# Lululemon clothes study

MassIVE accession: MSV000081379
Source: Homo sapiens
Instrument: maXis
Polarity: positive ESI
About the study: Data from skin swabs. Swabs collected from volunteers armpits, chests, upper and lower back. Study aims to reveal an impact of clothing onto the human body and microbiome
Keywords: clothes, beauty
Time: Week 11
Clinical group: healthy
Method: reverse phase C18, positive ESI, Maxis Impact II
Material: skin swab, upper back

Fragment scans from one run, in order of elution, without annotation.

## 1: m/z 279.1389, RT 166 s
(105.0761; 18.3)
(121.0395; 17.8)
(129.0735; 15.5)
(135.0832; 14.6)
(159.0747; 15.1)
(199.0739; 17.3)
(211.0732; 49.3)
(212.0783; 16.4)
(213.1033; 19.6)
(214.0900; 14.2)
(219.1341; 14.2)
(225.0956; 16.9)
(227.1659; 15.1)
(233.1190; 15.1)
(237.0871; 21.0)
(245.1358; 14.6)
(249.0739; 19.2)
(279.1370; 100.0)

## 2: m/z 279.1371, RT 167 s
(106.0639; 51.7)
(109.1023; 53.3)
(125.1004; 46.7)
(139.0800; 51.7)
(143.1060; 41.7)
(149.0265; 43.3)
(149.0970; 56.7)
(199.0916; 50.0)
(209.1572; 40.0)
(225.0860; 45.0)
(233.1426; 51.7)
(242.1465; 43.3)
(243.1644; 100.0)
(244.1618; 51.7)
(251.1094; 51.7)
(263.2379; 48.3)
(264.1985; 53.3)
(265.2418; 61.7)

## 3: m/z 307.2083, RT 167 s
(95.0622; 64.0)
(99.0843; 62.0)
(122.0993; 64.0)
(124.1223; 56.0)
(139.0483; 60.0)
(144.0553; 58.0)
(156.0755; 64.0)
(169.0866; 80.0)
(193.0933; 56.0)
(193.1133; 56.0)
(193.1344; 66.0)
(201.1283; 72.0)
(202.1130; 100.0)
(216.1003; 60.0)
(230.1399; 76.0)
(248.1706; 72.0)
(276.1090; 54.0)
(289.1472; 62.0)

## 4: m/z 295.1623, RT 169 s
(83.0507; 18.5)
(99.0446; 19.8)
(112.0908; 23.6)
(121.0420; 18.5)
(137.0982; 22.9)
(139.0501; 19.8)
(151.0404; 22.3)
(157.1171; 18.5)
(173.1163; 18.5)
(174.1186; 17.8)
(177.0822; 24.2)
(211.0833; 28.0)
(215.1176; 21.7)
(223.1089; 21.7)
(225.0137; 19.8)
(276.1486; 19.8)
(292.1598; 20.4)
(295.1588; 100.0)

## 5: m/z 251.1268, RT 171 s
(111.0895; 12.9)
(113.1348; 14.4)
(135.0745; 18.3)
(141.0930; 11.9)
(151.0733; 11.4)
(159.1134; 13.4)
(161.0532; 11.9)
(166.1243; 12.4)
(173.0931; 11.4)
(195.1021; 10.9)
(199.0692; 13.9)
(203.0649; 11.4)
(208.1074; 11.4)
(232.1100; 14.9)
(233.1536; 12.4)
(234.1534; 11.9)
(236.0986; 10.9)
(251.1266; 100.0)

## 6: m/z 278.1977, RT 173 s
(112.0906; 31.2)
(130.0962; 29.3)
(143.1071; 34.9)
(176.0657; 33.9)
(181.0525; 97.3)
(185.0617; 40.4)
(192.0897; 32.1)
(202.0780; 37.6)
(219.0225; 31.2)
(219.0815; 33.0)
(220.1291; 44.9)
(226.0961; 28.4)
(243.1573; 100.0)
(243.2056; 32.1)
(259.1820; 36.7)
(260.1126; 34.9)
(261.1286; 28.4)
(263.1050; 31.2)

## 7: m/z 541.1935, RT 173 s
(137.0589; 8.9)
(167.0667; 8.7)
(180.9962; 9.4)
(181.0176; 30.1)
(181.0495; 100.0)
(182.0346; 8.7)
(182.0561; 11.5)
(238.1188; 10.2)
(243.1604; 9.2)
(261.1221; 11.2)
(283.1531; 10.7)
(295.1617; 13.5)
(297.1674; 11.5)
(324.1569; 11.2)
(331.1523; 16.3)
(337.2260; 8.9)
(343.1042; 32.4)
(476.1335; 9.4)

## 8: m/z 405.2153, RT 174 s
(109.0614; 28.1)
(111.0831; 21.0)
(139.0471; 31.7)
(171.0759; 19.2)
(177.0609; 22.2)
(181.0608; 19.8)
(209.0822; 21.6)
(222.1342; 19.2)
(226.0994; 25.1)
(233.1161; 21.6)
(236.2452; 21.6)
(259.0125; 19.8)
(280.1687; 27.0)
(311.0899; 22.8)
(387.1779; 44.3)
(388.2585; 25.8)
(403.2049; 19.8)
(405.2115; 100.0)

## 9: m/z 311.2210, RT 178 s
(99.0792; 7.7)
(100.0877; 7.9)
(101.0142; 9.6)
(110.0630; 7.1)
(125.0980; 11.4)
(127.0455; 7.9)
(133.1048; 9.1)
(137.0556; 8.3)
(139.0519; 12.7)
(151.0371; 8.3)
(174.9707; 10.8)
(192.9987; 7.3)
(201.1589; 7.3)
(252.1639; 7.9)
(281.2613; 7.9)
(292.1385; 11.0)
(293.2174; 9.6)
(309.1432; 100.0)

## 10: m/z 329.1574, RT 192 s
(93.0662; 8.2)
(99.0841; 10.5)
(105.0376; 8.2)
(127.1128; 8.5)
(130.0552; 8.5)
(193.1288; 9.2)
(207.9747; 7.9)
(210.1256; 9.2)
(211.0751; 10.5)
(225.0865; 10.0)
(292.1592; 8.5)
(293.1792; 10.5)
(293.2290; 10.0)
(295.1555; 11.8)
(295.1881; 10.8)
(311.1306; 20.3)
(327.1484; 8.2)
(329.1575; 100.0)

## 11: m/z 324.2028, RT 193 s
(86.0610; 59.6)
(95.0504; 61.5)
(112.0821; 63.5)
(113.0597; 84.6)
(125.0957; 63.5)
(143.0700; 65.4)
(145.1019; 61.5)
(159.0724; 63.5)
(175.0709; 65.4)
(191.1193; 59.6)
(193.0901; 67.3)
(206.9937; 61.5)
(263.1156; 61.5)
(295.1863; 61.5)
(306.2071; 65.4)
(307.1732; 88.4)
(322.1537; 96.1)
(322.6678; 100.0)

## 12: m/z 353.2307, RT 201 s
(145.1089; 64.3)
(155.1012; 66.1)
(160.9944; 71.4)
(163.1138; 64.3)
(191.0558; 57.2)
(195.1047; 71.4)
(200.1150; 53.6)
(203.1407; 53.6)
(235.1653; 78.6)
(250.1186; 60.7)
(281.1541; 62.5)
(289.1474; 55.4)
(324.2281; 57.2)
(327.2544; 60.7)
(333.1312; 66.1)
(351.1945; 96.4)
(351.2108; 100.0)
(353.2327; 71.4)

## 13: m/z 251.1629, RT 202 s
(117.0743; 5.0)
(121.0683; 5.1)
(123.0816; 4.8)
(149.0993; 6.0)
(165.1297; 4.3)
(176.0844; 4.2)
(179.0645; 5.3)
(189.0931; 5.3)
(191.1168; 4.2)
(193.1228; 4.3)
(201.0491; 4.0)
(205.0959; 4.0)
(215.1467; 4.2)
(218.1659; 4.0)
(233.0938; 5.1)
(235.1322; 4.0)
(235.1689; 4.3)
(251.1622; 100.0)

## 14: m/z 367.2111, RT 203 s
(105.0284; 7.3)
(113.0625; 8.7)
(139.1126; 8.7)
(148.0626; 7.7)
(207.0939; 9.9)
(224.1381; 7.9)
(227.1002; 6.9)
(251.1253; 48.3)
(252.1670; 10.1)
(275.1726; 7.1)
(291.1614; 11.5)
(293.1327; 11.3)
(293.1744; 6.9)
(309.1576; 11.9)
(333.1969; 11.9)
(349.1996; 17.4)
(365.1894; 14.7)
(367.2100; 100.0)

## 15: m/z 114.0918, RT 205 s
(97.9889; 11.8)
(114.0910; 100.0)

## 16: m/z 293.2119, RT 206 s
(95.0846; 75.6)
(137.0930; 73.3)
(147.0805; 75.6)
(150.0930; 71.1)
(155.0271; 95.6)
(163.1047; 68.9)
(168.0211; 82.2)
(177.1641; 68.9)
(182.0803; 73.3)
(187.1101; 75.6)
(193.1603; 73.3)
(199.1474; 77.7)
(220.1440; 71.1)
(237.1457; 71.1)
(253.1803; 75.6)
(275.1692; 86.7)
(276.1979; 71.1)
(284.1277; 100.0)

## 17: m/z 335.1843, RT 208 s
(106.0536; 14.7)
(110.9719; 12.3)
(156.1725; 13.5)
(163.0761; 16.3)
(176.0739; 11.5)
(177.0583; 12.3)
(222.0724; 11.5)
(225.1123; 11.5)
(234.1227; 14.7)
(253.0697; 12.3)
(255.0281; 11.9)
(270.1683; 11.5)
(319.1429; 11.5)
(319.2496; 12.7)
(323.1399; 12.7)
(325.7010; 11.5)
(333.2376; 11.9)
(335.1846; 100.0)

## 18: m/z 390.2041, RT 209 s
(132.0777; 16.4)
(167.0686; 18.4)
(176.1174; 18.4)
(221.1275; 18.4)
(233.0743; 17.9)
(237.1122; 23.9)
(249.1045; 36.8)
(265.1570; 37.3)
(289.1245; 22.9)
(296.1490; 17.4)
(303.2370; 19.9)
(329.1205; 19.4)
(341.1839; 17.9)
(346.2133; 100.0)
(347.2159; 49.2)
(373.1748; 19.4)
(388.1973; 16.9)
(390.2051; 77.1)

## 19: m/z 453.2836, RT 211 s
(167.1056; 11.3)
(173.0449; 11.7)
(175.0732; 10.4)
(183.0621; 12.0)
(199.0964; 11.0)
(209.1190; 10.7)
(213.0450; 11.0)
(249.1455; 19.1)
(295.0935; 10.7)
(345.6890; 14.2)
(384.1987; 15.5)
(433.2495; 12.3)
(435.2636; 17.2)
(437.2893; 11.3)
(451.1864; 12.0)
(451.2322; 33.3)
(451.2659; 52.1)
(453.2802; 100.0)

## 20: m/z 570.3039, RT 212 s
(133.0177; 8.1)
(133.1004; 7.7)
(175.0764; 7.7)
(184.0740; 100.0)
(185.0741; 8.1)
(209.1571; 9.6)
(221.0670; 14.1)
(289.1685; 7.9)
(302.1422; 7.7)
(321.1667; 8.4)
(344.1626; 10.3)
(377.0859; 7.7)
(426.0203; 8.6)
(535.3295; 10.0)
(550.3044; 9.1)
(555.2300; 8.9)
(568.2961; 12.4)
(570.3061; 26.6)

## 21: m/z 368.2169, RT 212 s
(98.0601; 60.4)
(116.0703; 79.2)
(119.0804; 64.1)
(123.0441; 60.4)
(133.0683; 60.4)
(165.1287; 58.5)
(175.1265; 62.2)
(197.1433; 79.2)
(238.1452; 67.9)
(251.1660; 81.1)
(304.2227; 62.2)
(314.1815; 73.6)
(323.1613; 77.3)
(333.2205; 96.2)
(349.2019; 86.8)
(351.2256; 71.7)
(366.1184; 77.3)
(366.1970; 100.0)

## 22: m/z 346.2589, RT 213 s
(120.0825; 25.0)
(137.0923; 25.0)
(144.0752; 25.7)
(151.0809; 24.3)
(155.1095; 23.6)
(165.1251; 24.3)
(191.1504; 25.0)
(196.1345; 25.0)
(199.1510; 28.5)
(214.1418; 41.7)
(227.1214; 25.0)
(232.1508; 29.2)
(245.1373; 27.1)
(273.1921; 27.1)
(283.1158; 24.3)
(302.2253; 50.7)
(303.2267; 29.2)
(346.2589; 100.0)

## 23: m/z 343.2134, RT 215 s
(95.0875; 29.7)
(105.0308; 30.6)
(109.0661; 31.5)
(130.0534; 30.6)
(137.0964; 35.1)
(155.1055; 40.6)
(163.0720; 61.3)
(181.0492; 100.0)
(227.1350; 29.7)
(235.1310; 29.7)
(239.1673; 28.8)
(265.1512; 41.4)
(290.2129; 37.8)
(302.2244; 36.0)
(309.2073; 29.7)
(325.1636; 34.2)
(327.1652; 28.8)
(343.2137; 50.4)

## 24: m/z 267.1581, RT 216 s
(95.0894; 16.6)
(119.0869; 16.0)
(127.0390; 20.3)
(135.1161; 18.4)
(143.1057; 17.2)
(148.9608; 16.0)
(153.1338; 23.3)
(169.1202; 17.8)
(180.0867; 20.9)
(180.1322; 19.0)
(183.0911; 23.3)
(187.0749; 19.0)
(191.0921; 24.5)
(211.0797; 17.8)
(223.1684; 17.2)
(226.1204; 17.8)
(249.1449; 34.4)
(267.1548; 100.0)

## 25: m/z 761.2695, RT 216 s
(167.0707; 11.5)
(181.0497; 100.0)
(182.0539; 19.7)
(188.0978; 7.9)
(217.0856; 8.9)
(219.0995; 8.2)
(249.1149; 11.6)
(265.1066; 10.5)
(283.1689; 14.1)
(307.0929; 9.0)
(343.1026; 45.2)
(344.1120; 10.8)
(351.1215; 10.2)
(401.1572; 29.7)
(402.1589; 8.0)
(403.1545; 9.8)
(589.2108; 7.7)
(707.2302; 7.7)

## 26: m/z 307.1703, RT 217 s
(107.0508; 28.5)
(107.0855; 19.0)
(108.0571; 17.9)
(131.0483; 49.2)
(132.0534; 21.2)
(133.0632; 18.4)
(135.0800; 17.3)
(159.0525; 19.0)
(159.0787; 23.5)
(163.1091; 18.4)
(171.0055; 20.1)
(173.0742; 19.6)
(173.0973; 44.1)
(185.1052; 22.9)
(271.1640; 19.0)
(289.2774; 21.2)
(305.1368; 22.9)
(307.1694; 100.0)

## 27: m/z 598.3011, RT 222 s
(166.0574; 17.6)
(167.1395; 12.7)
(184.0730; 100.0)
(185.0806; 12.7)
(196.0710; 13.5)
(219.1023; 19.1)
(248.0982; 12.7)
(255.1139; 15.0)
(257.1729; 16.9)
(265.1423; 14.6)
(271.1379; 13.1)
(337.1935; 13.1)
(375.1902; 15.4)
(437.8196; 15.0)
(581.3408; 18.3)
(595.3452; 34.8)
(596.3347; 16.1)
(598.3021; 55.1)

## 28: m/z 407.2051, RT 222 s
(81.0717; 16.8)
(110.0716; 16.3)
(155.1116; 19.3)
(165.0913; 26.7)
(169.0864; 16.8)
(177.1669; 16.8)
(212.1341; 17.3)
(215.0708; 15.8)
(232.1006; 15.8)
(251.1287; 39.6)
(252.1295; 48.5)
(309.1726; 18.8)
(342.1410; 16.8)
(379.2635; 19.8)
(405.1841; 18.8)
(405.2281; 31.7)
(405.2578; 46.0)
(407.2055; 100.0)

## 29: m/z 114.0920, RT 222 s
(97.0627; 11.3)
(114.0918; 100.0)

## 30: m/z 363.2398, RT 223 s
(101.0523; 66.0)
(107.0858; 64.1)
(107.1143; 66.0)
(113.1007; 66.0)
(115.0746; 75.5)
(129.0909; 100.0)
(176.0472; 66.0)
(181.0498; 66.0)
(190.1597; 64.1)
(203.1013; 64.1)
(203.1261; 88.7)
(209.1136; 62.3)
(217.1446; 88.7)
(238.9954; 66.0)
(268.1585; 60.4)
(345.1669; 88.7)
(345.2303; 71.7)
(361.1371; 62.3)
